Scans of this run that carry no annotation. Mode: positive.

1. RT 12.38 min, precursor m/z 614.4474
strong (>30%): 410.362 614.445
medium (5-30%): 411.366 611.422 612.439 140.107 172.136 412.374 502.310 611.514 612.527 239.058 173.129 155.103 175.125 612.275 438.926 416.207 206.164 164.151 185.136 289.106 598.422 177.124 361.213 121.104 141.107 312.254 122.099 145.099 611.613 123.084
weak (<5%): 333.201 227.203 229.197 360.211

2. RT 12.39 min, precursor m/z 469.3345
strong (>30%): 469.330
weak (<5%): 329.173 394.859 171.005 223.146 467.372 155.139 330.180 147.119 433.418 467.243 205.083

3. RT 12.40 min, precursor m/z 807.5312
strong (>30%): 807.523 805.512
medium (5-30%): 311.113 367.175 747.498 293.104 247.097 745.491 309.103 748.505 804.573 349.167 380.171 392.171 635.375 746.484 305.097 333.102 277.121 281.098 315.076 256.168 287.094 291.096 275.097 466.243 633.368 504.291 803.708 265.110 451.393
weak (<5%): 178.191 576.371 248.093 262.123 284.114

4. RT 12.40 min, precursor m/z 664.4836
strong (>30%): 664.479
medium (5-30%): 440.230 552.351 661.455 380.208 661.492 324.141 553.367 278.141 396.238 234.145 335.208 262.143 492.331 290.208 336.214 242.116 662.483 232.129 280.156 312.286 495.247 381.233 334.207 662.425 260.125 141.094 288.122 398.211 392.222 452.298 75.048 306.091 458.357 494.328 472.404

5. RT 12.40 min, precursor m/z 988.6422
strong (>30%): 988.631
medium (5-30%): 986.623 432.198 928.614 985.642 926.611 386.192 393.148 414.192 876.535 816.498 925.623 474.204 450.214 376.139 488.260
weak (<5%): 448.205 353.160 384.206 449.223 751.490 329.133 735.544 434.197 375.147 651.480 412.282 433.205 267.219 303.125 273.114 350.168 459.297 985.774 395.166 932.606

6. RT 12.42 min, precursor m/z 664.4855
strong (>30%): 664.478
medium (5-30%): 440.228 380.206 552.353 661.445 336.215 662.455 278.138 396.238 147.116 306.135 316.187 334.195 355.226 493.316 495.254 260.126 394.216 662.545 135.114 506.342 382.212 229.185 437.382 216.138 335.211 262.144 250.163 320.107 111.124 149.097 157.960 162.132 310.249 406.303 410.366

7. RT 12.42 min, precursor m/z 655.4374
strong (>30%): 227.064
medium (5-30%): 228.068 655.429 165.090 653.489
weak (<5%): 229.061

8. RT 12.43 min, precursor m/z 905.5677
strong (>30%): 905.560 902.600 903.599 349.129
medium (5-30%): 388.177 845.541 350.132 406.188 303.122 846.556 423.197 331.117 321.138 455.315 842.580 843.583 359.188 627.243 901.593 367.143 786.511 847.539 321.132 257.118 405.189 733.417 326.177 470.330 789.463 432.199 471.278
weak (<5%): 731.456 745.431 531.294 848.568 275.134

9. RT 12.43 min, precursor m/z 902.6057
strong (>30%): 902.600 900.596 899.597 349.130
medium (5-30%): 842.579 839.577 846.544 321.131 843.578 845.533 456.312 406.187 475.235 331.113 378.193 303.121 733.406 627.244 350.132 359.181 471.277 785.487 469.328 375.200 423.198 789.476 790.490 728.451 840.564 239.102 658.391 730.456 791.462 370.165 360.183 291.122

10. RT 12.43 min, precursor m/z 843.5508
strong (>30%): 843.546 565.243 503.245
medium (5-30%): 566.248 841.555 521.252 505.245 504.245 349.135 673.372 785.536 840.562 698.450 331.124 400.244 784.566 278.145 137.070 421.263 491.211 522.267 786.573 841.695 537.260 586.323 477.264 840.773 493.246
weak (<5%): 109.104 379.102 786.527 145.102 321.125 617.410 350.137 492.253

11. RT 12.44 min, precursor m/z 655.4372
strong (>30%): 227.063
medium (5-30%): 655.428 228.067 165.089 229.062

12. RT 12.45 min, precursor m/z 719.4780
strong (>30%): 719.470
medium (5-30%): 607.345 717.504 366.155 265.067 716.517 715.567 533.271 267.089 478.282 258.153 239.098 221.083 495.234 193.081
weak (<5%): 181.049 348.148 249.076 661.449 553.293 308.182 701.664 663.406 717.586 256.133 151.095 191.091 559.231 659.442 716.377 608.346 715.487 205.082 665.427 547.305 549.333

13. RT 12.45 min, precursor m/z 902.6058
strong (>30%): 902.594 899.597 900.590
medium (5-30%): 349.129 321.135 367.138 303.122 839.575 331.120 406.188 423.208 285.117 845.539 407.196 840.579 842.576 846.546 350.130 843.573 388.176 469.324 229.132 626.230
weak (<5%): 455.304 731.458 332.186 310.130 427.239 405.190 314.178 785.525 428.156 389.197 730.452 844.575 661.297

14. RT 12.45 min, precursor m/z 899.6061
strong (>30%): 899.597
medium (5-30%): 406.187 845.540 839.576 842.576 843.576 405.189 787.478 388.178 786.511 840.577 897.606 731.456 322.159 349.125 386.160 455.314 730.450 343.172 727.443 789.459 389.181 723.462 305.158 357.186 423.196 478.318 321.207 477.308 342.166 534.318 841.551 662.316 315.181 618.329 661.299

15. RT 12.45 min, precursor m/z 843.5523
strong (>30%): 565.244 843.542 503.244 504.251 566.248
medium (5-30%): 841.555 521.258 491.208 567.252 146.115 785.573 303.119 349.126 565.319 522.257 564.241 257.117 505.248 786.551 560.310 784.574 275.138 350.202 508.195 840.562 185.104 840.693 350.126 841.731 551.504 415.285 618.428 730.452 839.677 419.339 782.543

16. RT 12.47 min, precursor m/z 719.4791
strong (>30%): 719.472
medium (5-30%): 267.088 607.344 221.079 265.072 661.465 609.362 348.141 249.074 285.098 247.063 239.092 335.222 274.139 662.479 716.516 716.665 717.487 203.071 549.333 717.568 610.360 608.350 175.073 219.068 469.348 366.154 659.442 223.099 258.152 547.332 497.239 715.539 269.091 552.285 663.407

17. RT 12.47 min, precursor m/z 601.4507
strong (>30%): 601.445
medium (5-30%): 599.519 599.462 345.208 599.428 598.630 165.123 420.258 472.300 598.409 217.197 186.144 249.140 259.239 275.091 229.091 289.133 592.530 179.104 598.299 149.129 152.119 371.236 133.101 205.107 279.244 343.230 171.120 599.594

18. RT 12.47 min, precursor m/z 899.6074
strong (>30%): 899.598 842.576 349.130 843.582
medium (5-30%): 388.174 897.612 406.188 840.564 370.161 342.171 839.575 360.178 423.203 331.121 896.725 364.159 841.563 727.451 845.545 303.174 364.189 555.306 728.439 257.116 303.123 687.453 407.199 314.181 286.166 367.143 349.173 782.557 792.584 895.576 471.341 463.236

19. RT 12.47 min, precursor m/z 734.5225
strong (>30%): 734.516
medium (5-30%): 673.456 492.332 500.390 731.489 236.150 622.390 732.575 730.506 348.180 561.338 732.485 731.714 493.339 474.384 649.436 173.133 623.411 105.074 474.455 122.098 719.591 479.232 504.365 294.296 279.096 365.192 409.180 393.272 731.583 323.108
weak (<5%): 271.127 488.280 494.331 553.342 297.086

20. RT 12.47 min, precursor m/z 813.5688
strong (>30%): 813.557 539.263
medium (5-30%): 702.420 538.261 811.577 601.422 811.656 353.174 701.438 811.720 374.237 277.149 467.295 756.537 350.188 146.117 379.221 681.419 379.182 642.407 811.518 754.519 753.528 602.423 540.276 788.541 535.281 644.394 61.950 155.054 235.264 323.131 100.889 422.757 467.227 680.407

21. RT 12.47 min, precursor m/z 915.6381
strong (>30%): 469.329 625.223
medium (5-30%): 643.232 470.333 642.224 593.196 903.507 351.108 333.097 626.225 565.208 904.530 261.107 742.449 471.338 583.210 855.601 329.168 582.203 913.661 535.271 537.199 638.335 854.565
weak (<5%): 611.202 857.610 584.221 644.234 519.189 745.474 315.158 536.267 913.579 785.590 610.191 803.480

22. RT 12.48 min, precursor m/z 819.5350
strong (>30%): 817.563 539.259 323.112 816.560 538.263
medium (5-30%): 305.102 540.271 283.120 761.513 815.524 390.189 281.111 443.249 378.187 756.536 259.093 475.242 704.436 306.106 648.445 707.402 759.508 703.433 816.791 587.353 277.105 738.539 756.587 760.511 445.254 375.146 317.153 479.268 592.329 374.170 462.269

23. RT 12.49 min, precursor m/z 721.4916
strong (>30%): 721.484 719.471 267.086
medium (5-30%): 221.081 605.274 249.076 285.095 661.462 265.073 545.251 609.361 607.339 335.218 279.156 573.254 219.068 222.085 608.349 533.276 549.338 247.059 495.235 258.150 493.280 268.089 535.265 662.470 553.296 551.284 277.144 496.223 663.457 236.148
weak (<5%): 256.135 146.120 179.075

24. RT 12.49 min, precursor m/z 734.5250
strong (>30%): 734.518
medium (5-30%): 622.388 492.331 561.345 731.531 146.116 731.486 732.499 362.170 730.610 217.080 732.554 493.318 623.394 336.147 562.389 258.152 474.380 562.334 107.086
weak (<5%): 236.154 436.231 731.603 227.157 569.308 731.680 449.209 376.174 267.186 624.398 348.175 521.326 257.140 332.188 590.421 432.249

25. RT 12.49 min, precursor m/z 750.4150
strong (>30%): 709.382 711.381 710.382
medium (5-30%): 712.383 748.505 713.378 146.119
weak (<5%): 750.422 236.149

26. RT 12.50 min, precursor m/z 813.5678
strong (>30%): 813.561
medium (5-30%): 539.263 753.537 759.500 323.115 259.091 334.174 810.607 538.264 305.104 811.662 317.146 758.448 237.102 754.531 489.302 737.505 277.107 601.415 647.385 277.158 288.178 537.262 207.137 541.405 261.164 445.249 228.162 243.146 285.116 467.283 809.522 266.118 332.159 358.219 630.356

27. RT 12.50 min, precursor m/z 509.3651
strong (>30%): 509.360 469.331
medium (5-30%): 470.326 397.230 507.360 324.206 285.109 197.078 507.467 506.396 489.465 397.793 256.108 507.396 203.177 466.380 245.228 471.335 485.336 506.469

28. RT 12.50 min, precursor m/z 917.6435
strong (>30%): 625.221 643.232
medium (5-30%): 469.330 626.224 627.218 915.621 917.630 593.197 470.341 642.222 583.214 644.229 903.520 914.592 594.201 565.202 645.226 860.584 549.217 567.198
weak (<5%): 584.217 537.202 555.223

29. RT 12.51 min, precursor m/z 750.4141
strong (>30%): 709.381 710.384 711.381
medium (5-30%): 712.383 693.347 713.384

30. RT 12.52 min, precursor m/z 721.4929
strong (>30%): 721.487 719.472 545.258 605.277
medium (5-30%): 267.087 607.344 249.075 573.248 221.083 661.470 265.070 193.085 609.362 718.494 474.380 285.096 239.092 662.464 549.353 224.115 203.070 320.147 606.284 175.074 247.057 547.316 553.281 205.090 203.180 372.205 513.222 605.402 717.494 223.092 146.119 266.072

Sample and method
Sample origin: Cyanobacteria
Acquired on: maXis
Preparation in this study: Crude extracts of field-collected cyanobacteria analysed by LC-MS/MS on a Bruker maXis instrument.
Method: maXis LC-MS/MS
Material: field-collected marine cyanobacteria crude extract
Title: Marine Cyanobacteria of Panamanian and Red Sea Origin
